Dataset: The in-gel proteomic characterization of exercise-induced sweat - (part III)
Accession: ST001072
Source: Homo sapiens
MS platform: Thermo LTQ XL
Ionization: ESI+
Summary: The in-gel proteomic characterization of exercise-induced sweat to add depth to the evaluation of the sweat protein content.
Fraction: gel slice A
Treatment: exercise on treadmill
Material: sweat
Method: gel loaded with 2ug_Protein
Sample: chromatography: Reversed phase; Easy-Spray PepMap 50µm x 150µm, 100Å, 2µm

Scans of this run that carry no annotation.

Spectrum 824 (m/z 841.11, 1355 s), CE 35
m/z 726.25;137 805.84;225 806.68;114 814.11;131 815.20;128 821.25;136 822.55;581 823.53;1000 824.58;115 826.02;543

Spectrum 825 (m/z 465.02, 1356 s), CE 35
m/z 256.04;41 279.20;40 445.08;991 446.34;143 447.06;1000 448.06;238 450.21;33 455.62;41

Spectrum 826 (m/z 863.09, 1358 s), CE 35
m/z 716.40;80 798.57;79 812.44;152 818.51;112 827.76;179 828.56;273 833.13;110 844.31;716 845.37;1000 846.44;221

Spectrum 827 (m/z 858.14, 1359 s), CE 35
m/z 646.68;83 647.39;149 701.43;63 821.64;104 822.59;80 832.16;101 834.42;311 839.55;434 840.56;1000 841.60;614

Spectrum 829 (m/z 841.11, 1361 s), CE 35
m/z 717.29;192 726.23;208 777.37;272 805.26;229 806.40;348 813.72;181 814.89;186 822.61;1000 823.62;670 824.52;235

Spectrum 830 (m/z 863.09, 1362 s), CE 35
m/z 716.36;181 717.35;109 798.44;162 811.46;117 826.44;111 827.45;258 828.34;309 844.47;798 845.43;1000 846.48;363

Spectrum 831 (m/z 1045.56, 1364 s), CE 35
m/z 521.31;62 758.55;132 983.73;60 997.65;67 1001.64;242 1009.79;92 1010.72;94 1015.58;258 1027.54;1000 1028.59;342

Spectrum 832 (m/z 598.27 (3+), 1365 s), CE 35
m/z 418.27;639 494.21;423 517.29;496 568.36;346 574.46;366 580.28;363 588.92;346 639.03;333 646.35;589 806.49;1000

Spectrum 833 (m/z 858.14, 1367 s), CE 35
m/z 647.48;179 726.60;87 822.56;117 827.17;142 828.08;88 832.10;119 833.34;93 839.36;200 840.45;1000 841.45;863

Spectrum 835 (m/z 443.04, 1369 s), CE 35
m/z 155.96;64 178.06;37 200.10;377 232.00;103 265.06;350 266.00;1000 323.02;168 336.04;128 425.25;110 426.08;477

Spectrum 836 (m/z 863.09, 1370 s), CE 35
m/z 442.69;79 716.27;147 811.47;127 818.62;132 827.47;174 828.43;352 829.54;166 844.44;614 845.46;1000 846.58;209

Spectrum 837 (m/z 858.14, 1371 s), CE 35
m/z 646.87;112 647.57;140 707.99;89 822.42;175 827.36;88 839.39;345 840.34;1000 841.39;747 842.18;248 844.16;166

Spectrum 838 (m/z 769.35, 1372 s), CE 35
m/z 280.17;157 379.17;183 462.37;229 490.30;239 539.16;385 557.24;383 573.37;521 591.30;308 750.74;222 751.41;1000

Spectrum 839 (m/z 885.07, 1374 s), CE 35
m/z 445.15;292 465.04;468 674.04;215 840.47;213 849.39;236 864.89;403 866.40;420 867.41;1000 868.30;266 869.11;515

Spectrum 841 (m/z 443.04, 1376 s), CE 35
m/z 155.94;58 178.06;36 200.00;364 232.03;102 265.07;383 265.98;1000 323.00;156 336.02;136 425.20;101 426.03;463

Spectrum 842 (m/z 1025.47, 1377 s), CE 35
m/z 663.24;188 681.27;176 794.35;226 804.37;308 813.31;441 822.38;301 875.48;903 893.33;1000 1007.41;377 1008.41;793

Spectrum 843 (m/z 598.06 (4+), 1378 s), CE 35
m/z 321.33;209 378.91;274 485.41;125 551.27;869 569.64;1000 669.42;144 706.93;117 739.43;266 817.52;221 818.18;215

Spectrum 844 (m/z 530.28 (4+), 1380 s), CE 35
m/z 378.92;125 473.42;112 483.95;106 502.29;1000 512.09;126 551.28;458 594.40;218 631.16;128 637.09;487 669.43;304

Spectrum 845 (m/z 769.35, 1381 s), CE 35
m/z 280.04;191 379.07;207 462.17;266 490.26;336 539.26;383 557.14;432 573.31;729 591.28;375 750.74;256 751.44;1000

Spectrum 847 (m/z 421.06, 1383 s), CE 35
m/z 210.06;1000 403.17;91 404.14;223

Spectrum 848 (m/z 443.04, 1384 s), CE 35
m/z 155.93;52 200.03;357 231.99;98 234.01;36 265.00;257 265.98;1000 323.13;140 336.10;125 425.21;80 426.04;430

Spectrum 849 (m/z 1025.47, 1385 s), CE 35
m/z 663.38;198 681.33;191 794.41;199 804.38;324 813.30;450 822.42;303 875.46;895 893.31;1000 1007.38;404 1008.41;833

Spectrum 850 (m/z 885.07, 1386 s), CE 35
m/z 445.02;466 465.13;751 513.44;437 756.47;386 840.53;307 846.31;365 864.85;1000 866.49;842 867.48;977 868.37;625

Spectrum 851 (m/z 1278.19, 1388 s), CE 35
m/z 875.47;319 1131.92;676 1183.23;293 1213.57;374 1228.90;424 1233.59;294 1252.29;260 1259.54;821 1260.51;1000 1262.91;258

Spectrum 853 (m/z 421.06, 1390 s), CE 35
m/z 210.03;1000 403.24;102 404.05;277

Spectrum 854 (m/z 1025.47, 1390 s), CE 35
m/z 663.32;187 681.26;168 794.30;202 804.46;308 813.33;458 822.31;284 875.40;868 893.44;1000 1007.64;487 1008.52;720

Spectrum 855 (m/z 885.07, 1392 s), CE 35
m/z 445.09;601 465.10;838 513.48;606 674.13;333 756.46;331 848.72;290 864.78;501 866.46;433 867.30;1000 868.29;500

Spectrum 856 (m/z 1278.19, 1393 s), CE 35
m/z 664.33;468 1100.05;472 1131.69;857 1163.43;600 1199.58;763 1224.22;733 1234.70;636 1242.91;1000 1259.62;990 1261.10;672

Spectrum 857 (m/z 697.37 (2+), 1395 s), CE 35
m/z 489.44;784 590.07;1000 675.41;454 680.13;768 688.40;703 689.06;576 735.50;546 978.73;901 1107.63;616 1178.72;685

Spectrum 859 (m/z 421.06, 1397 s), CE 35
m/z 210.01;1000 403.20;78 404.07;247

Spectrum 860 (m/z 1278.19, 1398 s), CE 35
m/z 1131.50;287 1179.59;383 1197.81;190 1201.04;203 1213.98;222 1241.52;186 1242.66;226 1258.73;503 1259.51;1000 1260.51;752

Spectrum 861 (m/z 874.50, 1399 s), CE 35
m/z 348.19;513 461.34;463 558.37;269 575.39;749 624.42;179 674.36;444 693.47;179 711.45;220 856.47;1000 857.43;532

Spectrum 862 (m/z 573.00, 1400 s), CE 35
m/z 382.94;247 442.11;36 459.06;1000 555.32;40

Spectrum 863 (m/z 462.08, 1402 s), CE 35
m/z 178.03;181 303.14;62 331.07;193 386.07;66 426.40;80 427.17;168 428.07;340 443.36;183 444.39;673 445.13;1000

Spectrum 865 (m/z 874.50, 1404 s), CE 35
m/z 348.14;414 461.33;414 527.35;148 558.39;200 575.32;701 674.43;393 838.57;181 839.55;150 856.53;1000 857.42;489

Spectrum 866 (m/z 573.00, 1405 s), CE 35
m/z 382.97;305 442.11;35 458.43;92 459.05;1000 475.00;37 554.41;46 555.33;52

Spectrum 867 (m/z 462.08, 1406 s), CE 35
m/z 178.10;206 303.12;46 331.14;126 386.04;63 426.44;77 427.15;108 428.07;325 443.44;136 444.40;467 445.13;1000

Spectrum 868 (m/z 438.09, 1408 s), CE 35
m/z 210.10;483 226.00;96 322.19;974 323.28;127 401.84;169 409.24;102 419.30;418 420.12;1000 421.18;151 428.51;99

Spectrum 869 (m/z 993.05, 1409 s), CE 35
m/z 781.24;564 783.05;256 875.92;233 928.72;467 948.44;349 956.45;259 962.47;253 973.20;259 974.48;778 975.36;1000

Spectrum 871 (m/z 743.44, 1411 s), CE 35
m/z 255.16;252 272.11;170 320.16;214 337.11;139 436.14;187 454.27;140 699.49;538 713.53;100 725.45;1000 726.45;139

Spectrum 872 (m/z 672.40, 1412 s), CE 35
m/z 255.12;342 270.08;70 272.12;123 472.33;57 593.42;53 628.46;1000 637.42;75 642.50;58 654.47;320 655.49;155

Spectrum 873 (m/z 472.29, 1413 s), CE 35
m/z 140.08;70 158.08;100 175.11;210 212.08;141 254.28;139 255.09;1000 272.19;434 442.31;204 454.22;175 455.27;77

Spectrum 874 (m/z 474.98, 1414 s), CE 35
m/z 256.14;72 257.18;71 265.95;223 295.94;227 297.02;59 297.99;129 429.93;99 456.31;62 457.26;403 458.00;1000

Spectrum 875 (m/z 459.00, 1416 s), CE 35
m/z 250.02;79 331.07;56 339.07;390 352.04;207 382.91;1000 440.10;132 441.20;174 441.98;272

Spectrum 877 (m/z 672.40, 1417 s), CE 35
m/z 254.69;82 255.30;306 270.10;76 272.16;117 593.39;68 628.45;1000 637.48;65 642.53;65 654.49;325 655.53;160

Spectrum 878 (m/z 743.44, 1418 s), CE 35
m/z 255.17;216 272.19;148 320.22;143 337.11;133 436.17;169 454.18;126 699.50;506 713.47;92 725.56;1000 726.53;143

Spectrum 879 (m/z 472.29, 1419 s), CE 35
m/z 140.04;74 158.09;92 175.08;197 212.13;138 254.24;113 255.11;1000 272.15;404 442.35;178 454.25;158 455.28;83

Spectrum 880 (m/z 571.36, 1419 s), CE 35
m/z 212.12;161 255.15;822 272.19;285 354.25;123 368.27;152 385.30;86 454.30;76 541.43;178 553.42;1000 554.47;290

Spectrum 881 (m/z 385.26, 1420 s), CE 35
m/z 158.02;62 175.08;951 272.21;44 298.15;51 323.34;102 332.25;140 349.27;1000 350.23;55 367.17;383 368.25;192

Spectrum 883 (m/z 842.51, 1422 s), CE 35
m/z 255.20;155 272.13;173 436.13;511 454.22;215 535.23;322 553.31;243 571.38;149 798.54;742 824.55;1000 825.54;180

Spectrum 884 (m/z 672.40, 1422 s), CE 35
m/z 255.07;402 270.07;76 272.16;134 472.33;64 610.49;55 628.48;1000 637.44;73 642.54;64 654.48;329 655.47;171

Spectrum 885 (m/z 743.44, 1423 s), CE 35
m/z 255.13;256 272.22;146 320.14;175 337.09;156 436.14;172 454.24;123 699.50;535 713.45;95 725.50;1000 726.52;134

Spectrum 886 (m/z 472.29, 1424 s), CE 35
m/z 140.10;85 158.07;90 175.10;203 212.10;146 254.40;164 255.16;1000 272.17;454 442.34;198 454.32;176 455.30;76

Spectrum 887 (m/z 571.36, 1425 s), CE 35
m/z 212.10;151 255.12;896 272.14;250 354.24;110 368.24;187 385.24;82 454.33;78 541.41;187 553.42;1000 554.45;275

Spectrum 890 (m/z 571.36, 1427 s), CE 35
m/z 212.13;161 255.07;858 272.14;289 354.26;117 368.20;194 385.30;82 454.31;74 541.37;200 553.37;1000 554.44;286

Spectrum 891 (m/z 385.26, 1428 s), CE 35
m/z 158.05;73 175.05;950 298.27;60 323.38;99 332.19;151 349.27;1000 350.24;68 366.65;71 367.28;327 368.25;197

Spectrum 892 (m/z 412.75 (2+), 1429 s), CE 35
m/z 272.23;36 306.18;69 325.23;60 327.70;1000 353.36;51 363.20;195 391.20;241 403.84;32 472.33;211

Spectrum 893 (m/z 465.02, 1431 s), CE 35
m/z 445.05;1000 446.99;292 448.00;74

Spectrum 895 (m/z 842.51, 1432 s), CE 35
m/z 272.17;166 436.15;458 454.29;200 535.24;286 553.32;234 571.48;139 798.54;745 812.65;160 824.58;1000 825.56;153

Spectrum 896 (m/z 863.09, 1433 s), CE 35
m/z 440.74;267 650.56;259 651.47;1000 652.25;706 716.48;266 842.65;326 843.65;595 844.60;730 845.45;646 846.42;334
